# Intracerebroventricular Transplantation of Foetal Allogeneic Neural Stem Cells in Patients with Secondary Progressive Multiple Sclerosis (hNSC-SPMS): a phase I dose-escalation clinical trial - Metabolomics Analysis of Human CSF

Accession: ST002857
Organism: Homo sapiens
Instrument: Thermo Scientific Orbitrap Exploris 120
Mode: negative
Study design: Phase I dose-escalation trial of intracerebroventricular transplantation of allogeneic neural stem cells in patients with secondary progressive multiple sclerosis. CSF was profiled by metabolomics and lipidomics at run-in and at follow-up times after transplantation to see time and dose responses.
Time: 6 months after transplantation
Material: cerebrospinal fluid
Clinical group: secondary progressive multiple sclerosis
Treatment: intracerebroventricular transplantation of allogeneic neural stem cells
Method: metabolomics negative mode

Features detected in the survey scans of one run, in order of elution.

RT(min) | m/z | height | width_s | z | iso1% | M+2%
3.21 | 237.0987 | 6.1e4 | 9 | - | - | -
3.21 | 269.2487 | 6.0e4 | 4 | - | - | -
3.21 | 161.0218 | 6.0e4 | 3 | - | - | -
3.21 | 857.0928 | 3.9e5 | 2 | 1 | 66 | 79
3.21 | 142.0203 | 7.6e4 | 7 | - | - | -
3.21 | 641.1071 | 6.4e4 | 1 | - | - | -
3.22 | 216.8538 | 3.9e5 | 18 | - | - | -
3.22 | 685.1154 | 2.5e5 | 2 | 1 | 48 | 38
3.22 | 811.1420 | 1.8e5 | 3 | - | - | -
3.22 | 813.1400 | 1.2e5 | 3 | 1 | 71 | 39
3.22 | 425.1853 | 1.1e5 | 6 | - | - | -
3.22 | 884.1115 | 1.0e5 | 1 | 1 | 66 | -
3.22 | 366.2221 | 9.5e4 | 5 | - | - | -
3.22 | 688.1137 | 8.2e4 | 2 | - | - | -
3.22 | 300.0259 | 1.0e5 | 2 | - | - | -
3.22 | 392.3173 | 7.7e4 | 11 | - | - | -
3.23 | 311.9814 | 6.1e4 | 2 | - | - | -
3.24 | 587.3394 | 6.4e5 | 3 | 1 | 32 | 36
3.24 | 677.5496 | 4.8e5 | 3 | 1 | 49 | 40
3.24 | 613.5415 | 4.0e5 | 2 | 1 | 46 | -
3.24 | 639.5571 | 2.1e5 | 2 | 1 | 66 | -
3.24 | 569.3288 | 1.7e5 | 2 | - | - | -
3.24 | 445.2390 | 1.2e5 | 2 | - | - | -
3.24 | 614.3580 | 1.0e5 | 3 | - | - | -
3.24 | 477.2889 | 9.9e4 | 2 | - | - | -
3.24 | 701.1646 | 9.4e4 | 2 | - | - | -
3.24 | 534.3544 | 9.4e4 | 7 | - | - | -
3.24 | 641.5729 | 9.4e4 | 2 | - | - | -
3.24 | 457.2263 | 1.0e6 | 2 | 1 | 32 | -
3.24 | 400.3069 | 7.8e5 | 2 | 1 | 27 | -
3.24 | 377.0038 | 6.9e5 | 2 | 1 | 28 | 15
3.24 | 509.0644 | 3.4e5 | 2 | 1 | 31 | 31
3.24 | 283.2643 | 3.3e5 | 13 | 1 | 31 | -
3.24 | 657.1386 | 2.4e5 | 2 | 1 | 46 | -
3.24 | 653.4591 | 1.4e5 | 2 | 1 | 51 | -
3.24 | 279.1636 | 8.2e4 | 3 | - | - | -
3.24 | 453.0372 | 8.0e4 | 1 | - | - | -
3.24 | 176.8842 | 6.4e4 | 9 | - | - | -
3.24 | 564.0891 | 6.0e4 | 2 | - | - | -
3.25 | 731.0666 | 8.0e5 | 2 | 1 | 58 | 38
3.25 | 136.8917 | 7.4e5 | 15 | - | - | -
3.25 | 729.0689 | 5.7e5 | 2 | - | - | -
3.25 | 135.8948 | 2.9e5 | 2 | - | - | -
3.25 | 731.1205 | 2.9e5 | 2 | 1 | 62 | 40
3.25 | 539.0934 | 2.4e5 | 1 | - | - | -
3.25 | 304.9643 | 1.5e5 | 2 | - | - | -
3.25 | 717.1054 | 1.3e5 | 1 | - | - | -
3.25 | 567.0885 | 1.2e5 | 2 | - | - | -
3.25 | 705.0967 | 1.1e5 | 1 | - | - | -
3.25 | 161.0218 | 8.6e4 | 2 | - | - | -
3.25 | 137.8918 | 8.5e4 | 8 | - | - | -
3.25 | 437.0248 | 8.2e4 | 2 | - | - | -
3.25 | 730.0693 | 4.7e5 | 2 | - | - | -
3.25 | 789.0350 | 3.1e5 | 2 | - | - | -
3.25 | 791.0342 | 2.2e5 | 2 | 1 | 32 | -
3.25 | 706.0979 | 8.6e4 | 1 | - | - | -
3.25 | 590.3390 | 8.6e4 | 4 | - | - | -
3.25 | 146.0347 | 8.2e4 | 13 | - | - | -
3.25 | 603.0858 | 7.6e4 | 2 | - | - | -
3.26 | 80.9168 | 5.7e5 | 8 | - | - | -
3.26 | 790.0360 | 2.6e5 | 2 | - | - | -
3.26 | 132.9002 | 1.4e5 | 2 | - | - | -
3.26 | 256.8463 | 1.6e5 | 2 | - | - | -
3.26 | 174.8872 | 1.5e5 | 9 | - | - | -
3.26 | 337.2361 | 8.0e4 | 2 | - | - | -
3.26 | 704.5692 | 7.7e4 | 4 | - | - | -
3.26 | 115.0401 | 7.1e4 | 2 | - | - | -
3.27 | 681.2210 | 7.6e4 | 2 | - | - | -
3.27 | 873.1419 | 7.3e4 | 2 | - | - | -
3.27 | 121.9440 | 7.0e4 | 1 | - | - | -
3.27 | 133.9917 | 6.6e4 | 13 | - | - | -
3.27 | 857.0929 | 8.9e5 | 1 | 1 | 66 | 81
3.27 | 960.1474 | 1.3e5 | 2 | - | - | -
3.27 | 669.2987 | 1.0e5 | 4 | - | - | -
3.27 | 366.2500 | 6.7e4 | 2 | - | - | -
3.28 | 801.1079 | 2.5e5 | 2 | - | - | -
3.28 | 884.1120 | 1.1e5 | 1 | - | - | -
3.28 | 74.9904 | 2.8e5 | 3 | - | - | -
3.28 | 821.1162 | 2.8e5 | 2 | 1 | 77 | 54
3.28 | 802.1088 | 2.2e5 | 2 | - | - | -
3.28 | 881.0825 | 1.4e5 | 1 | - | - | -
3.28 | 636.1283 | 1.3e5 | 2 | - | - | -
3.29 | 805.1048 | 5.5e5 | 3 | 1 | 39 | -
3.29 | 935.1274 | 2.0e5 | 3 | - | - | -
3.29 | 640.1288 | 1.9e5 | 2 | - | - | -
3.29 | 641.1254 | 1.4e5 | 1 | - | - | -
3.29 | 112.9551 | 1.1e5 | 3 | - | - | -
3.29 | 158.8709 | 7.7e4 | 6 | - | - | -
3.29 | 92.0216 | 1.0e6 | 1 | - | - | -
3.29 | 519.3908 | 1.9e5 | 3 | - | - | -
3.30 | 956.1515 | 6.8e5 | 3 | 1 | 73 | 67
3.30 | 78.9189 | 5.3e5 | 14 | - | - | -
3.30 | 473.3851 | 3.2e5 | 2 | - | - | -
3.30 | 533.3521 | 2.8e5 | 3 | - | - | -
3.30 | 365.1641 | 2.0e5 | 1 | - | - | -
3.30 | 74.9908 | 1.2e6 | 2 | - | - | -
3.30 | 669.1207 | 1.1e6 | 3 | 1 | 43 | 34
3.30 | 803.1059 | 1.0e6 | 3 | 1 | 77 | -
3.30 | 387.0973 | 9.5e5 | 2 | 1 | 17 | -
3.30 | 795.1472 | 7.5e5 | 2 | 1 | 81 | 82
